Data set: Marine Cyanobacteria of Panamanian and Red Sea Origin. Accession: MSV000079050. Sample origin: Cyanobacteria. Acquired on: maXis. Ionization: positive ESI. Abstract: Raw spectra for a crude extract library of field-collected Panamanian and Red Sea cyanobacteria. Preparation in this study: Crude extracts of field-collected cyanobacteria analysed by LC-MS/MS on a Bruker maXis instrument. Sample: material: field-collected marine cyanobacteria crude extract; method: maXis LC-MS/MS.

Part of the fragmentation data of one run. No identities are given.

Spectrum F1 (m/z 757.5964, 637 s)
[757.5988] 14
[755.5376] 12
[755.3431] 7
[754.5505] 7
[753.5505] 6
[578.5186] 8
[577.5250] 11
[577.3120] 7
[392.3028] 5
[391.3016] 21
[390.2972] 100
[339.2928] 16
[313.2782] 18
[283.1760] 5
[221.1060] 7
[191.1045] 6
[184.0742] 12
[174.1327] 6
[162.1332] 7
[135.1159] 6
[124.9985] 7

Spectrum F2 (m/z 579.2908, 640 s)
[579.2955] 100
[577.3780] 6
[577.2795] 21
[561.2787] 9
[551.3793] 3
[551.3021] 6
[550.2619] 9
[536.2563] 5
[534.2626] 17
[533.2575] 31
[532.2502] 3
[524.2574] 6
[523.2657] 4
[522.2665] 9
[522.2059] 3
[521.2184] 5
[518.2709] 3
[504.2131] 4
[487.2517] 5
[479.2516] 5
[477.2343] 4
[476.2102] 3
[463.2078] 5
[462.2433] 6
[461.2305] 5
[460.2326] 3
[450.2454] 5
[449.2320] 8
[447.2240] 5
[435.2159] 6
[434.2486] 5
[433.2296] 6
[407.2185] 4
[373.2302] 5
[355.1801] 5
[283.2581] 3

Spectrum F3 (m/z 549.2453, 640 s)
[549.2499] 100
[547.2394] 8
[546.4644] 7
[546.3912] 6
[534.2219] 11
[522.2600] 5
[521.2593] 14
[520.2078] 9
[519.1910] 5
[506.2596] 5
[505.2287] 12
[504.2344] 5
[489.2304] 8
[478.2203] 7
[476.1986] 5
[475.2100] 11
[461.2509] 5
[461.2025] 5
[449.2178] 6
[448.2154] 8
[438.2032] 10
[437.1995] 7
[436.1907] 5
[435.1801] 6
[433.1965] 7
[421.2305] 7
[409.2020] 14
[374.2029] 7
[374.1544] 5
[293.1313] 8
[178.1586] 7

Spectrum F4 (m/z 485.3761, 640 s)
[485.3813] 100
[483.3359] 9
[201.0566] 5
[146.1113] 5
[134.0974] 6

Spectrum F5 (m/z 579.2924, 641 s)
[579.2966] 100
[577.5071] 8
[577.3947] 3
[577.3364] 3
[577.2801] 20
[561.2920] 3
[558.1216] 3
[551.2787] 5
[548.2349] 3
[535.2289] 3
[534.2565] 13
[533.2548] 34
[523.2651] 3
[522.2585] 6
[522.2260] 4
[521.2063] 3
[507.2463] 4
[491.2446] 5
[478.2262] 4
[476.2591] 4
[476.2129] 4
[463.2164] 4
[462.2384] 5
[461.2341] 8
[460.2183] 6
[450.2307] 3
[449.2367] 12
[448.2278] 3
[447.2187] 6
[446.2138] 3
[435.2124] 3
[433.2335] 4
[416.7935] 3
[386.8544] 3
[252.0890] 3
[247.0932] 3

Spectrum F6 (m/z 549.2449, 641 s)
[549.2496] 100
[547.3690] 3
[535.2221] 3
[526.3504] 4
[522.2618] 6
[521.2509] 7
[490.2366] 3
[489.2258] 4
[477.2785] 4
[476.2225] 4
[475.2181] 7
[466.2335] 3
[465.2275] 4
[464.2304] 11
[463.2419] 4
[451.2005] 5
[447.2141] 5
[439.2104] 8
[438.2040] 8
[437.2340] 5
[435.1863] 5
[433.2026] 3
[410.2011] 4
[409.2021] 9
[394.1746] 3
[368.1863] 4
[345.2234] 3
[344.2004] 3
[314.1627] 4
[293.1306] 5
[266.1347] 3
[225.1340] 3
[224.1279] 6
[223.1306] 5
[205.0754] 5
[187.0772] 3

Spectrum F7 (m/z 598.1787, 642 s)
[598.1833] 53
[596.3850] 4
[596.2922] 9
[596.1827] 100
[595.2925] 16
[595.1758] 22
[594.7410] 4
[583.1453] 4
[582.4674] 5
[581.1543] 5
[578.5243] 7
[577.5214] 6
[570.1876] 5
[569.1774] 5
[568.1864] 14
[567.1412] 11
[554.1767] 4
[553.1774] 5
[552.1766] 5
[551.1863] 8
[550.1790] 18
[542.1563] 4
[534.1465] 4
[523.2996] 4
[523.1474] 6
[497.1520] 5
[496.1532] 17
[495.1526] 5
[494.1505] 29
[493.1116] 4
[480.1435] 6
[469.1296] 5
[339.2855] 8
[314.2747] 5
[313.2716] 15
[161.1246] 6

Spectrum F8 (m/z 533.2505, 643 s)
[533.2543] 100
[531.4288] 3
[531.3652] 2
[518.2378] 2
[508.9474] 2
[508.2852] 2
[507.2763] 6
[506.2578] 8
[505.2568] 14
[504.2138] 4
[501.3275] 2
[490.2325] 6
[489.2653] 2
[487.2629] 2
[477.2621] 2
[475.2434] 2
[474.2384] 2
[463.2841] 2
[462.2393] 2
[461.2717] 4
[461.2379] 2
[460.2273] 5
[447.2149] 5
[446.2476] 2
[445.2012] 2
[436.2591] 2
[435.2545] 4
[433.2482] 2
[432.1861] 5
[431.2279] 3
[419.1920] 2
[281.1967] 2
[232.1297] 2
[225.0770] 2
[127.1086] 3
[107.0820] 2

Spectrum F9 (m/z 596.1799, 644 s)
[596.1836] 100
[583.1545] 4
[582.1581] 5
[578.5195] 4
[578.2855] 4
[577.5132] 8
[577.2812] 6
[571.1931] 5
[570.1871] 9
[569.1913] 8
[569.1414] 6
[568.1883] 24
[567.1451] 9
[552.1735] 10
[551.1791] 8
[550.1790] 18
[536.1393] 4
[534.1420] 4
[523.2988] 4
[522.1435] 4
[510.1329] 4
[508.1281] 5
[507.1233] 4
[498.1620] 7
[497.1579] 8
[496.1534] 29
[495.1541] 22
[494.1543] 65
[493.1051] 6
[480.1320] 6
[467.1271] 6
[466.1244] 7
[340.2923] 4
[339.2865] 6
[314.2773] 4
[313.2731] 9

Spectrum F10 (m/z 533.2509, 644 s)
[533.2548] 100
[531.3905] 4
[518.2211] 4
[509.2746] 4
[508.2767] 5
[507.2720] 14
[506.2599] 7
[506.2339] 6
[505.2585] 23
[504.2185] 6
[490.2379] 4
[489.2646] 4
[475.2496] 5
[474.2448] 4
[464.2922] 4
[463.2542] 4
[462.2470] 3
[461.2706] 10
[461.2329] 4
[460.2272] 9
[459.2284] 4
[458.2098] 3
[449.2571] 5
[448.2151] 3
[447.2216] 9
[446.2532] 5
[436.2511] 6
[435.2517] 13
[434.2486] 4
[433.2029] 6
[432.1932] 4
[431.2266] 4
[419.2028] 4
[193.0828] 3
[193.0497] 5
[149.0935] 4

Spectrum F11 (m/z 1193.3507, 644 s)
[1193.3634] 3
[600.1852] 5
[599.1892] 18
[598.1830] 60
[597.1835] 35
[596.1819] 100
[595.2720] 3
[595.1652] 13
[595.0951] 3
[543.1843] 3
[368.2173] 4
[209.2025] 4

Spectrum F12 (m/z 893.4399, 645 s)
[893.4484] 100
[891.6917] 10
[891.5962] 8
[890.4754] 9
[783.5319] 6
[735.4352] 6
[597.1802] 10
[537.3781] 5
[534.2643] 11
[499.3753] 6
[201.0909] 7
[121.0664] 6

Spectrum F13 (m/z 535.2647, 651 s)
[535.2708] 100
[533.2542] 15
[532.4394] 6
[532.3851] 13
[532.2642] 7
[525.2767] 6
[509.2720] 5
[507.2728] 12
[506.2302] 16
[492.2347] 8
[461.2427] 6
[460.2526] 6
[436.2578] 5
[435.2504] 21
[434.2516] 12
[433.2033] 12
[338.2209] 8
[294.1039] 8
[105.0746] 8

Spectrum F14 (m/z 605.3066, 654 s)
[605.3112] 100
[603.4117] 9
[603.3000] 7
[602.5729] 12
[588.3224] 10
[585.4623] 6
[584.4675] 5
[577.3116] 9
[576.2584] 12
[547.2661] 7
[536.2542] 10
[535.2703] 33
[533.2954] 9
[532.2648] 7
[520.2426] 13
[507.2756] 5
[505.2476] 11
[461.2332] 11
[447.1981] 8
[423.2726] 6
[395.2621] 8
[325.2889] 9
[321.1270] 10
[309.7781] 9
[146.1142] 7

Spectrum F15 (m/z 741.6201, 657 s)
[739.6230] 13
[739.5256] 6
[738.6146] 17
[738.4403] 6
[634.9616] 5
[634.4879] 6
[579.2888] 7
[562.2938] 6
[535.2643] 5
[474.3651] 5
[391.2679] 7
[384.3218] 5
[383.3074] 65
[382.3098] 100
[361.3260] 5
[360.3276] 7
[329.2451] 9
[311.3050] 6
[208.1425] 10
[184.0751] 7
[177.1646] 8
[146.1120] 7

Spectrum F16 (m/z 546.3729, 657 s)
[546.3761] 100
[544.4039] 33
[543.3973] 31
[521.2462] 33
[519.2119] 42
[506.2347] 18
[505.2669] 21
[504.2414] 21
[493.2554] 27
[492.2173] 20
[491.2132] 45
[490.2331] 32
[477.2667] 30
[477.2245] 36
[476.2184] 41
[465.2271] 23
[464.2242] 28
[463.2501] 22
[461.2424] 20
[451.2259] 22
[448.2137] 25
[447.2503] 28
[438.1979] 28
[434.2388] 19
[410.2105] 21
[377.1952] 21
[374.1858] 20
[316.1678] 23
[294.1243] 20
[268.1278] 18
[265.1340] 20
[251.1219] 19
[227.0988] 19
[225.0769] 21
[209.1135] 31
[207.0640] 27

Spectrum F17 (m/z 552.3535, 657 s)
[552.3561] 17
[550.3420] 15
[550.2513] 73
[549.4895] 6
[549.3395] 14
[549.2480] 100
[535.5283] 6
[534.5260] 16
[521.2581] 8
[516.5105] 6
[491.2290] 8
[479.9224] 6
[477.2325] 11
[477.2010] 8
[476.2141] 10
[474.1798] 7
[464.2201] 7
[460.2231] 6
[438.2074] 6
[436.2218] 7
[424.2729] 7
[410.2098] 8
[395.2072] 6
[380.2443] 5
[322.1975] 6
[317.1942] 5
[316.1533] 6
[311.2941] 8
[293.1314] 8
[279.2879] 9
[278.2833] 15
[248.1413] 5
[227.0910] 5
[209.0790] 5
[207.1010] 6
[199.1350] 5

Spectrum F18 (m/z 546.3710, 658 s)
[546.3767] 100
[544.3788] 30
[543.3854] 20
[531.2396] 16
[521.2515] 16
[505.2531] 13
[504.2354] 11
[489.2254] 17
[477.2307] 14
[476.2199] 25
[475.2179] 14
[464.2198] 25
[460.2261] 13
[450.2501] 15
[438.2032] 33
[437.1944] 11
[434.2469] 13
[433.2242] 9
[432.2410] 12
[409.1993] 19
[403.8335] 11
[393.8405] 12
[390.3748] 11
[388.4400] 12
[381.2067] 11
[377.1881] 14
[324.0494] 11
[300.2787] 11
[276.1642] 9
[243.0838] 15
[227.1150] 11
[225.0776] 15
[199.0957] 11
[183.0625] 17
[165.0578] 12
[145.0826] 12

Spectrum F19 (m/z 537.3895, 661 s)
[537.3948] 100
[535.3986] 9
[535.2683] 62
[534.2625] 8
[522.5302] 6
[520.4952] 5
[507.2715] 20
[488.2383] 6
[461.2225] 6
[447.2177] 16
[436.2579] 14
[435.2530] 14
[434.2488] 12
[434.1842] 8
[320.2367] 9
[303.1976] 9
[284.2859] 9
[209.1125] 7

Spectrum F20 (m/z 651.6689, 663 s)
[649.4392] 4
[649.3865] 17
[648.4533] 5
[643.9152] 3
[633.4387] 4
[627.4741] 4
[620.4597] 4
[575.3686] 3
[575.2589] 4
[535.2591] 2
[353.1564] 3
[329.2573] 2
[328.3467] 3
[327.3437] 18
[326.3408] 100
[297.0948] 2
[256.2668] 2
[205.0878] 2
[191.1099] 3
[159.0870] 3
[148.0923] 4
[136.0595] 4
[135.0869] 3

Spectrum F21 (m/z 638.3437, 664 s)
[638.3483] 100
[636.3311] 5
[621.3437] 1
[620.3358] 3
[619.2885] 3
[612.3577] 1
[611.3528] 5
[610.3536] 13
[596.3312] 1
[588.2632] 1
[587.2643] 1
[574.2511] 2
[573.2491] 3
[560.2659] 2
[559.2722] 4
[547.2581] 1
[546.2592] 3
[545.2552] 8
[518.2604] 3
[517.2578] 9
[503.2442] 1
[490.2691] 1
[489.2663] 3
[476.2532] 2
[475.2480] 6
[473.2322] 1
[463.2405] 2
[462.2388] 8
[461.2333] 7
[459.2208] 1
[448.2211] 3
[447.2157] 3
[435.2498] 1
[434.2455] 2
[433.2390] 2
[433.2012] 3

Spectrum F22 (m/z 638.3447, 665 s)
[638.3500] 100
[636.3315] 1
[622.3423] 1
[621.3405] 1
[620.3386] 2
[612.3612] 2
[611.3557] 6
[610.3530] 9
[597.3373] 1
[596.3383] 2
[595.3320] 1
[546.2620] 1
[545.2562] 1
[519.2635] 1
[518.2634] 4
[517.2574] 7
[490.2693] 1
[489.2634] 1
[477.2611] 1
[476.2516] 3
[475.2479] 5
[474.2443] 1
[473.2340] 1
[464.2549] 1
[463.2449] 2
[462.2397] 5
[461.2322] 4
[448.2256] 1
[447.2172] 2
[435.2494] 1
[434.2434] 1
[433.2389] 1
[433.2032] 1
[358.1893] 1

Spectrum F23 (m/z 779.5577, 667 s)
[779.5615] 100
[777.6105] 5
[777.4913] 7
[776.5739] 8
[620.3476] 7
[579.3064] 8
[524.3163] 9
[523.3202] 7
[512.2703] 5
[498.3138] 9
[497.3826] 5
[497.3111] 23
[465.3238] 8
[433.1827] 5
[340.2942] 7
[339.2956] 8
[327.3414] 6
[326.3425] 8
[313.2691] 9
[283.2672] 8
[271.1132] 8
[270.2536] 5
[188.1106] 7
[184.0738] 9
[175.1566] 6
[121.0726] 5
[100.1152] 7

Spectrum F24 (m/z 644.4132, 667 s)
[644.4139] 100
[642.4819] 29
[642.3673] 10
[641.3621] 17
[640.3500] 8
[619.4482] 8
[618.4440] 34
[617.4357] 55
[616.5412] 10
[616.4321] 98
[596.4341] 8
[587.4158] 11
[586.4041] 12
[585.3936] 14
[584.3808] 18
[549.3788] 12
[534.2943] 26
[528.3256] 7
[477.3281] 10
[474.2756] 11
[450.3098] 16
[449.2979] 12
[422.2650] 44
[362.1552] 13
[357.1642] 8
[320.1456] 17
[304.1543] 8
[302.1382] 7
[278.9623] 8
[274.1505] 13
[256.1380] 11
[252.1348] 7
[235.1487] 10
[234.1469] 15
[207.1374] 10
[133.0833] 8

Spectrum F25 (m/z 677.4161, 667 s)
[677.4219] 100
[675.5813] 11
[675.5366] 11
[675.4606] 24
[675.3670] 8
[675.3203] 12
[674.4610] 9
[648.3337] 7
[630.3406] 23
[619.3848] 8
[618.4135] 8
[617.3916] 14
[603.3524] 14
[602.3448] 19
[548.2603] 13
[530.4185] 8
[517.2582] 8
[505.2733] 22
[501.2219] 7
[491.2197] 12
[487.2792] 7
[473.2288] 10
[460.2290] 7
[426.1839] 9
[419.2367] 10
[417.2945] 7
[349.3347] 15
[348.3211] 11
[330.7715] 9
[326.3424] 6
[297.0969] 8
[281.1057] 7
[279.1588] 10
[279.0933] 14
[261.0841] 7
[146.1192] 8

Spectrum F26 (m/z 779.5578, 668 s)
[779.5648] 100
[777.9876] 5
[777.5936] 12
[777.3929] 10
[776.4811] 7
[523.3227] 25
[522.2372] 5
[512.2654] 6
[498.3133] 11
[497.3078] 13
[477.3167] 5
[466.7769] 7
[326.3347] 7
[313.2751] 11
[269.1609] 8
[260.2357] 5
[184.0736] 17
[149.1300] 7
[144.0828] 7
[120.0934] 7

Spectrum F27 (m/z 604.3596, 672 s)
[604.3655] 100
[601.4321] 1
[587.3448] 1
[586.3544] 3
[578.3861] 1
[577.3727] 8
[576.3705] 13
[575.3215] 1
[564.3658] 2
[562.3511] 3
[518.2626] 2
[517.2598] 9
[490.2692] 1
[489.2656] 3
[478.2664] 2
[476.2519] 2
[475.2474] 8
[463.2492] 3
[462.2410] 5
[461.2343] 7
[448.2315] 1
[447.2185] 6
[435.2460] 1
[434.2432] 3
[434.2004] 2
[433.2451] 2
[433.1990] 2
[382.1882] 2
[354.1952] 1
[240.1274] 1
[239.1577] 2
[237.0983] 1
[187.0239] 1
[153.0562] 1
[146.1169] 1
[131.0902] 1

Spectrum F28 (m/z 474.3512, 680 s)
[474.3539] 100
[472.4034] 5
[472.3364] 4
[471.3357] 4
[450.2928] 7
[374.3404] 5
[365.2048] 4
[362.2434] 5
[283.1895] 4
[254.1277] 6
[252.1206] 7
[249.9535] 5
[215.1088] 6
[197.1179] 6
[172.0689] 5
[171.0678] 27
[169.9520] 6
[153.0526] 31
[135.0455] 7
[126.0646] 7
[121.1224] 7

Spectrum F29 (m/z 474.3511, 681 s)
[474.3557] 100
[472.3362] 6
[445.9354] 5
[417.2434] 3
[414.2686] 6
[413.2683] 5
[362.2302] 4
[361.1964] 5
[305.1323] 10
[249.9600] 6
[249.0700] 3
[171.0895] 5
[171.0624] 5
[133.0871] 5

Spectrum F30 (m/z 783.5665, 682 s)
[781.5658] 2
[780.5668] 2
[779.5632] 2
[594.2971] 1
[523.3206] 1
[482.3639] 1
[415.2742] 3
[414.2697] 15
[413.2659] 58
[413.0584] 2
[397.2881] 2
[396.8803] 1
[396.3132] 1
[395.3028] 6
[395.2102] 1
[394.3007] 27
[393.3607] 2
[393.2983] 100
[392.2888] 2
[391.2831] 7
[389.3234] 2
[388.1700] 2
[381.2305] 2
[337.2610] 1
[317.1663] 2
[301.1410] 11
[283.2269] 1
[281.1999] 1
[281.1704] 3
[244.1757] 2
[197.0983] 1
[189.1270] 2
[189.0161] 2
[184.0730] 7
[171.0032] 4
[165.0919] 1

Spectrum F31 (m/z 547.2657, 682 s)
[547.2698] 100
[545.4037] 6
[545.3579] 7
[534.5305] 6
[533.2516] 8
[521.2778] 4
[519.2623] 4
[517.2516] 6
[516.5139] 5
[516.2546] 12
[505.2560] 4
[504.2523] 8
[501.2290] 5
[489.2165] 6
[488.2487] 6
[487.2494] 7
[487.2100] 10
[486.3720] 3
[477.2210] 3
[476.2224] 17
[475.2074] 8
[474.1999] 9
[473.2276] 7
[473.1901] 4
[461.2122] 5
[460.2623] 9
[459.2540] 7
[459.2144] 4
[448.1815] 3
[445.2354] 4
[431.2172] 4
[421.2426] 4
[420.2177] 3
[278.2863] 5
[234.1464] 4
[82.0362] 4

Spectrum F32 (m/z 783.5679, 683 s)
[781.5160] 1
[780.5677] 1
[415.2721] 2
[414.2699] 15
[413.2662] 62
[395.3051] 4
[394.4722] 1
[394.3005] 25
[393.9853] 1
[393.7325] 1
[393.4450] 1
[393.2982] 100
[392.2834] 2
[392.2201] 1
[391.2809] 9
[302.1456] 1
[301.1396] 5
[281.1700] 1
[189.0169] 2
[184.0744] 1

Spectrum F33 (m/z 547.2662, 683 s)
[547.2686] 100
[545.3672] 3
[544.4857] 4
[534.5238] 9
[532.2532] 12
[520.2739] 3
[519.2753] 9
[518.2609] 3
[517.2546] 4
[516.2534] 5
[505.2590] 4
[504.2478] 8
[503.2383] 7
[502.2310] 3
[492.2487] 4
[491.2441] 7
[490.2204] 5
[489.2248] 9
[488.2532] 7
[487.2410] 6
[477.2274] 3
[476.2145] 9
[475.2366] 4
[474.1989] 4
[473.1930] 11
[469.1912] 3
[461.2253] 3
[461.1911] 5
[445.2330] 5
[420.2370] 5
[291.1665] 4
[278.2805] 10
[235.9776] 3
[217.9686] 4
[157.0782] 4
[157.0558] 4

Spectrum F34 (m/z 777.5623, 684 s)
[777.5708] 34
[776.0112] 2
[775.5189] 12
[773.5187] 2
[667.0037] 3
[584.3138] 2
[524.3242] 2
[512.2672] 5
[511.2686] 6
[508.7231] 3
[497.3022] 5
[414.2739] 14
[413.6576] 2
[413.2664] 100
[410.2896] 3
[409.3604] 2
[402.2562] 3
[393.2975] 24
[392.2828] 14
[391.2806] 72
[389.2953] 5
[385.3195] 2
[385.2414] 3
[366.2130] 2
[327.1407] 2
[301.1455] 5
[291.2152] 3
[281.1691] 3
[279.1595] 9
[189.0099] 3
[185.0721] 2
[184.0755] 6
[171.0008] 3
[168.1041] 2
[149.0180] 2
[145.1136] 3

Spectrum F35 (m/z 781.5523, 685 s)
[779.5603] 5
[778.5677] 3
[777.5724] 3
[763.5094] 1
[752.5689] 1
[415.2712] 4
[414.2698] 24
[413.4005] 1
[413.2659] 100
[413.1426] 1
[394.2985] 5
[393.2960] 20
[392.2849] 24
[391.2815] 81
[390.3040] 1
[389.2979] 1
[302.1455] 3
[301.1409] 13
[281.1676] 1
[279.1554] 3
[190.0241] 1
[189.0143] 4
[184.0784] 2

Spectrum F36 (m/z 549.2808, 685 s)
[549.2842] 100
[547.4283] 2
[547.2708] 34
[535.5281] 2
[534.5225] 20
[532.2365] 2
[522.2946] 6
[521.2885] 10
[520.2440] 5
[519.2745] 2
[517.2590] 3
[516.2507] 3
[506.2677] 2
[504.2415] 3
[489.2613] 2
[487.2507] 4
[476.2553] 2
[476.2191] 5
[475.2054] 2
[473.1965] 5
[462.2321] 2
[461.2308] 3
[449.2672] 2
[448.2214] 4
[447.2191] 6
[436.2626] 2
[435.2524] 11
[434.2466] 3
[433.2036] 4
[420.2325] 2
[406.2144] 2
[296.2948] 2
[279.2871] 4
[278.2836] 14
[266.2819] 2
[264.2712] 3

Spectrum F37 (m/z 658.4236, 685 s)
[658.4271] 100
[656.6143] 4
[656.4998] 5
[643.5817] 5
[615.3299] 7
[599.4287] 5
[599.3946] 8
[598.4049] 7
[547.3040] 5
[546.3099] 6
[538.3807] 9
[536.2662] 4
[534.5090] 4
[495.3944] 7
[487.3023] 9
[486.2928] 9
[434.1781] 5
[417.2749] 5
[399.7112] 6
[374.1526] 5
[343.1790] 5
[314.1281] 10
[292.1510] 18
[274.1471] 13
[271.1184] 6
[269.1328] 5
[256.1275] 5
[247.1311] 5
[246.1474] 19
[229.1217] 8
[228.1345] 9
[219.1319] 5
[218.1575] 7
[213.7781] 7
[173.0580] 10

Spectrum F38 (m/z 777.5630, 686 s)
[777.5668] 12
[775.5101] 5
[774.5026] 2
[578.7656] 1
[535.2725] 1
[512.2676] 3
[511.2719] 3
[497.3193] 1
[449.9292] 1
[431.2679] 2
[425.2236] 1
[424.3920] 1
[415.2710] 3
[414.2686] 16
[413.2664] 100
[413.1062] 1
[393.2979] 3
[392.2836] 11
[391.2823] 76
[390.2607] 1
[389.2303] 2
[388.2433] 2
[387.3156] 2
[364.2820] 1
[359.0323] 1
[310.1949] 2
[302.2012] 1
[301.1418] 4
[279.1551] 4
[265.1562] 1
[189.0134] 3
[184.1194] 1
[184.0730] 3
[149.0196] 4
[127.0355] 3
[74.8769] 1

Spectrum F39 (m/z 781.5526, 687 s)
[779.5649] 3
[779.5060] 1
[778.5815] 1
[777.5669] 2
[497.3060] 1
[431.2824] 1
[415.2722] 4
[414.2688] 25
[413.2671] 100
[393.2914] 6
[392.2862] 23
[391.2828] 88
[384.8307] 1
[302.1439] 3
[301.1433] 9
[280.1606] 2
[279.1569] 4
[189.0163] 1
[184.0728] 3
[171.0077] 2

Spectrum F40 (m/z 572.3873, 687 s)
[572.3934] 100
[570.4268] 2
[570.2349] 3
[569.4066] 3
[569.2227] 2
[556.4238] 3
[543.2498] 3
[537.4069] 3
[512.3728] 10
[461.2705] 4
[460.2643] 7
[413.2691] 4
[401.2468] 4
[400.2465] 11
[348.1398] 6
[325.2624] 3
[317.1790] 4
[293.2180] 3
[289.1199] 3
[270.1313] 3
[266.1418] 3
[248.1262] 8
[230.1169] 3
[221.1119] 4
[220.1367] 8
[202.1222] 14
[193.1249] 3
[192.1386] 2
[177.0910] 3
[175.1079] 4
[147.1212] 3
[144.0782] 3
[142.0871] 3
[135.0794] 5
[121.0961] 3
[98.0348] 4
